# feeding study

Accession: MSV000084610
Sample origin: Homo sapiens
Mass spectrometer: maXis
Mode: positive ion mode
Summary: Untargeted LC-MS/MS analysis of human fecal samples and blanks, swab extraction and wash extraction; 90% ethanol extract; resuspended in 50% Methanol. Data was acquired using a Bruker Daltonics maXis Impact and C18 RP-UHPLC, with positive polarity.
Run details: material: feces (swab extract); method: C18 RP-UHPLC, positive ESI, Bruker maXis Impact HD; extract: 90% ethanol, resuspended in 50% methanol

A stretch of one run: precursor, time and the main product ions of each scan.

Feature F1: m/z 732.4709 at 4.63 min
[83.0515,9],[115.0783,5],[116.0739,6],[116.1100,11],[127.0787,3],
[144.1056,7],[158.1216,100],[159.1248,9],[574.3730,18],[575.3762,6]

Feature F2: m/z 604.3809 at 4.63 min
[73.0309,11],[80.0565,11],[87.0464,11],[89.0621,83],[102.0705,32],
[124.0839,27],[133.0891,100],[146.0972,9],[155.1033,11],[177.1165,37]

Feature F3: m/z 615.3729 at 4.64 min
[89.0624,57],[102.0707,13],[124.0840,13],[133.0895,100],[144.0805,19],
[166.0938,14],[177.1162,54],[365.1570,49],[490.2419,13],[613.3170,35]

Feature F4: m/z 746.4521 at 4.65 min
[83.0517,11],[115.0783,6],[116.0743,6],[116.1105,7],[127.0791,5],
[158.1219,100],[159.1253,9],[588.3538,24],[589.3565,9],[590.3640,4]

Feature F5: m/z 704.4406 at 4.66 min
[83.0518,31],[123.0837,37],[127.0785,45],[130.0896,100],[288.1887,24],
[289.1883,33],[307.1988,28],[325.2094,23],[365.2420,35],[494.3242,41]

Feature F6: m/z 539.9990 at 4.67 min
[87.0472,17],[89.0623,87],[111.0483,9],[113.0623,9],[123.0828,17],
[133.0891,100],[137.0630,15],[144.1059,32],[158.1226,12],[177.1158,23]

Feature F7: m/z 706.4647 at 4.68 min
[83.0527,34],[123.0854,44],[127.0804,43],[130.0915,100],[288.1922,25],
[289.1919,44],[307.2029,31],[325.2137,27],[365.2472,44],[494.3302,43]

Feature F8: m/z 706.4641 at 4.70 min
[83.0527,41],[123.0853,47],[127.0805,44],[130.0913,100],[233.1627,23],
[289.1918,41],[307.2025,30],[325.2134,25],[365.2466,38],[494.3310,36]

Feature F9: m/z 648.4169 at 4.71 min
[73.0320,8],[80.0578,11],[87.0473,14],[89.0631,58],[102.0714,20],
[124.0857,24],[133.0910,100],[144.1074,10],[155.1061,14],[177.1192,47]

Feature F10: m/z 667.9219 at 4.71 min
[89.0634,52],[102.0722,11],[124.0862,16],[133.0912,100],[144.0825,22],
[146.0991,13],[155.1055,10],[166.0965,16],[177.1187,48],[221.1475,12]

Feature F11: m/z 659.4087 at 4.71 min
[89.0633,60],[102.0715,9],[124.0858,12],[133.0912,100],[144.0825,28],
[155.1070,8],[166.0954,12],[177.1188,53],[221.1460,12],[657.3843,9]

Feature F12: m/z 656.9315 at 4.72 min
[89.0632,51],[102.0713,12],[103.0438,14],[124.0849,20],[133.0913,100],
[144.0819,14],[166.0960,12],[177.1194,41],[345.1568,20],[655.3768,19]
